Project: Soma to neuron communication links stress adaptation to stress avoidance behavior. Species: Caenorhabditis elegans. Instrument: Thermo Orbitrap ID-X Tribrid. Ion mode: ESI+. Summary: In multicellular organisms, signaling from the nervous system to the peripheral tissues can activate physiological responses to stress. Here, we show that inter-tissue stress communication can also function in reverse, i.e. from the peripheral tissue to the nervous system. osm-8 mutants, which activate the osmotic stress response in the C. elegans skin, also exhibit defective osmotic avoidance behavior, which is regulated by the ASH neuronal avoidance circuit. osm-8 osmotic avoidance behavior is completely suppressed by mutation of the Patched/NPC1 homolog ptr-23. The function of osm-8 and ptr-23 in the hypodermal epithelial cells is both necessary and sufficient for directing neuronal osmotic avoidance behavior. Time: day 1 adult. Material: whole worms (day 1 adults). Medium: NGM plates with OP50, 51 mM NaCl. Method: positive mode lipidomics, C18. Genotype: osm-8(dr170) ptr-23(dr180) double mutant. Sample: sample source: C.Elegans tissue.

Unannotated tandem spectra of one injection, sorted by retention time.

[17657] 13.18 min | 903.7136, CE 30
184.073=999,504.346=117,786.605=104,301.015=65,184.053=65,300.016=60,505.352=45,402.413=31,500.589=28,179.055=25,378.079=24

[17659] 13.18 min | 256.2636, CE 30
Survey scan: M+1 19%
256.264=999,155.424=217,192.047=207,59.202=202,51.313=197,68.707=195,173.559=175,86.972=174,71.235=155

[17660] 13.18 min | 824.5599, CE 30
184.073=999,185.077=37,162.955=21,125.000=18,765.481=11

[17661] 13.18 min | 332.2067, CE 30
60.513=999,150.927=981,124.346=962,110.813=902,92.501=895,79.952=815,74.829=766

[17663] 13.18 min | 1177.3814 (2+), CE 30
184.073=999,808.582=306,782.563=136,504.343=126,625.527=121,1336.711=101,556.857=83,453.002=77

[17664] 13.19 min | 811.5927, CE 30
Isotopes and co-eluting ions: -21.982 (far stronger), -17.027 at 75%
184.073=999,146.981=313,86.097=139,627.524=133,628.525=102,811.594=91,185.078=85,751.511=51,605.545=51,115.082=50

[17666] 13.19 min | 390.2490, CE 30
149.023=999,63.734=226,59.741=213,268.431=197,176.593=185,201.576=178,132.805=175,114.609=173,274.849=171

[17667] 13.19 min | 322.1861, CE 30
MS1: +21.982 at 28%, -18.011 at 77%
190.745=999,71.083=963,58.287=926,148.196=908,86.931=887

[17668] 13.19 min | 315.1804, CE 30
52.958=999,127.662=858

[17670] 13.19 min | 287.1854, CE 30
61.763=999,53.654=947,57.079=860

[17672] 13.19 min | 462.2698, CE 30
450.905=999,66.605=939,75.792=936,208.979=886,71.242=879,225.587=871,153.066=831,60.873=779

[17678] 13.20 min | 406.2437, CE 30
360.815=999,61.932=960,57.791=954,110.590=915,70.468=862,195.225=847

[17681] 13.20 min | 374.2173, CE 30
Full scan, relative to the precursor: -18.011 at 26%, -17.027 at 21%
103.529=999,266.081=947,51.767=927,258.382=905,66.584=831,85.998=827,115.318=759

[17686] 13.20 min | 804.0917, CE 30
184.073=999,146.982=262,455.000=131

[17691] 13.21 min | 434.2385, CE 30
63.983=999,198.802=960,429.960=898,231.081=863

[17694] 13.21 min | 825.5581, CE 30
184.073=999,185.077=95,162.956=23,125.000=20

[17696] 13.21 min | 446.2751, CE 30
88.112=999,61.512=754,51.115=691,108.574=673,193.674=667,141.299=642,236.307=610,74.230=567

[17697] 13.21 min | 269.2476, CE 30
69.954=999,79.110=963,145.063=881,210.983=881,149.133=876,74.921=874,166.114=870,238.273=859,195.171=857,109.101=850,138.888=841,122.896=840,240.780=835,248.882=824,209.790=817,183.818=815,196.010=808,114.865=771,157.193=765,252.233=760,98.910=759,50.942=750

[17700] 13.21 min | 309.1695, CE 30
67.925=999,123.080=875,202.015=825,118.013=773,185.114=764,55.959=748

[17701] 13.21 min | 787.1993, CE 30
184.073=999,185.077=47,86.096=27,124.999=14

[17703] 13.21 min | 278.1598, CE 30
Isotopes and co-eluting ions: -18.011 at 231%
143.466=999

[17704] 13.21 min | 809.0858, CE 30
146.982=999,625.516=558,749.509=272,603.535=231,86.096=226,626.520=226,750.513=114,604.538=102,467.254=53,265.252=35,95.086=32,184.073=29,109.101=28,97.101=24,121.101=16,504.344=14,149.132=14,147.985=14,135.117=13,526.326=11,111.116=11,468.259=10

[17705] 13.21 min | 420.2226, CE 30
102.444=999,94.704=960,131.360=942,256.556=938

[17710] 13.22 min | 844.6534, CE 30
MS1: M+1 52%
184.073=999,786.601=73,661.517=14

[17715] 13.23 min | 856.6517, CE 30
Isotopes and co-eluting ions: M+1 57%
184.073=999,504.350=125,278.349=100,357.617=93

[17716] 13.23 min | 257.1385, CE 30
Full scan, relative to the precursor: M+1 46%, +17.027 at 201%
87.710=999,91.259=988,146.199=883

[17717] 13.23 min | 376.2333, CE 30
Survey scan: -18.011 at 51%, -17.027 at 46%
88.112=999,73.937=642,358.437=633,136.912=585

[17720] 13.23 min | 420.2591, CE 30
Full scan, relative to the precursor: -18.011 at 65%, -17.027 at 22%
88.395=999,236.703=959,120.375=876,105.781=854,53.517=852,109.473=836,66.812=758

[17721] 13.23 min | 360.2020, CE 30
313.919=999,97.862=799,77.020=737,58.068=735

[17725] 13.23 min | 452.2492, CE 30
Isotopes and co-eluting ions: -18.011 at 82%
133.086=999,80.434=887,449.742=874,132.721=862,116.473=840,55.854=691

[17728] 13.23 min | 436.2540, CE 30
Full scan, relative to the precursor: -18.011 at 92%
149.023=999,55.994=895,414.659=864,327.187=750,60.936=698

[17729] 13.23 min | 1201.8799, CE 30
146.982=999,625.517=851,808.583=666,749.505=654,809.592=311,626.514=267,603.533=221,750.513=213,482.566=101

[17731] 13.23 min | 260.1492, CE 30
213.153=999,99.906=976,104.728=920,152.671=919,112.441=913,66.561=911

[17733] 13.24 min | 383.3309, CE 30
383.328=999,74.063=344,127.441=322,81.694=316,93.133=308,58.457=294,69.624=280

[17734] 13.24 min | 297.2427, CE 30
189.772=999,128.060=928,271.946=919,153.123=822

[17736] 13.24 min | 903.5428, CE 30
184.073=999,504.348=158,786.601=94,300.016=90,301.014=79,119.129=37,719.454=33

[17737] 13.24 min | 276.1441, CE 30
53.922=999,177.005=961,58.035=959,171.100=882

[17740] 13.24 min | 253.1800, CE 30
235.866=999,116.727=881,53.711=831,128.750=817

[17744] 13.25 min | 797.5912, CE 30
184.073=999,86.096=39,146.981=33,504.347=25,125.000=25,625.515=20,749.505=14

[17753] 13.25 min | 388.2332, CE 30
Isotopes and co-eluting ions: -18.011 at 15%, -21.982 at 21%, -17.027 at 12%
88.112=999,165.402=443,56.121=396,60.196=359,77.154=345,52.743=342

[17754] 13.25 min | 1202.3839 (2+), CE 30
808.583=999,625.519=699,749.503=524,809.577=513,626.523=423,750.508=346,603.536=270,810.592=202,751.521=161,808.074=134,175.920=103

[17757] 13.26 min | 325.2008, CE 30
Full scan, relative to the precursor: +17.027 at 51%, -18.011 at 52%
129.421=999,98.209=951,77.270=915

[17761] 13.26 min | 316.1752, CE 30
261.832=999,240.788=935,216.886=910,269.784=908,86.934=846

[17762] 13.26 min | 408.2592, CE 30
75.230=999,70.325=991,97.065=928,130.676=907,126.787=855

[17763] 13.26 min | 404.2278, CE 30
88.112=999,85.066=797,324.098=788,297.135=681,180.106=674

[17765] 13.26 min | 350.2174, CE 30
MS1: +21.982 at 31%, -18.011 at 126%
216.262=999,129.917=934,310.110=912,52.017=863,106.077=863

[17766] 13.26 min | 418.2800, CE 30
415.791=999,140.017=929,172.967=862,57.922=837

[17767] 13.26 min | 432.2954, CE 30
88.112=999,334.450=442,58.066=425,70.686=387,189.283=348,75.873=347

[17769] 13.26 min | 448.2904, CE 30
88.112=999,121.943=452,271.262=450,192.817=374

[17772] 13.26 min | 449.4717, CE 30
59.061=999,135.231=722,67.726=696,435.743=683,106.483=632,119.390=629,74.824=615,295.596=613

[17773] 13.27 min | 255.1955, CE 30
160.371=999,62.477=884,99.877=859,189.813=850,84.862=839,101.545=768,64.186=730,67.036=721

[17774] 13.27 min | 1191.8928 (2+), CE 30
184.073=999,504.347=379,808.585=300,603.539=168,626.523=131,809.592=128,787.614=115,236.115=106,625.507=105,220.605=101,515.043=95

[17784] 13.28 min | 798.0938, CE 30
184.073=999,86.096=28,125.000=16

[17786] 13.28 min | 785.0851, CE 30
184.073=999,146.982=75,86.096=70,615.535=39,616.540=21,723.490=16,599.501=16,601.517=15,170.058=15,185.077=14,770.839=12,243.059=12,493.887=12,725.523=12

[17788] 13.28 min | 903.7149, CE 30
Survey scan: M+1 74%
184.073=999,504.345=170,300.015=78,786.602=74,301.013=72,505.348=66,432.678=36,150.002=35,172.146=31,624.096=31

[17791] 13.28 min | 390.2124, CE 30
149.023=999,88.112=206,71.085=153,105.354=135

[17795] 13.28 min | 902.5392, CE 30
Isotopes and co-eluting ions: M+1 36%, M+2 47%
300.014=999,504.345=951,184.073=275,220.526=183

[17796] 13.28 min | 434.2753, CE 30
88.111=999,97.126=738,359.139=720,359.706=668,56.076=660,287.689=638,228.858=625

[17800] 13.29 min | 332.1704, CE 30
80.590=999,202.404=910,95.751=847,257.634=798

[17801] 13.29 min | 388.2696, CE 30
88.112=999,61.364=284,70.691=278,142.840=270,84.300=267,155.891=265
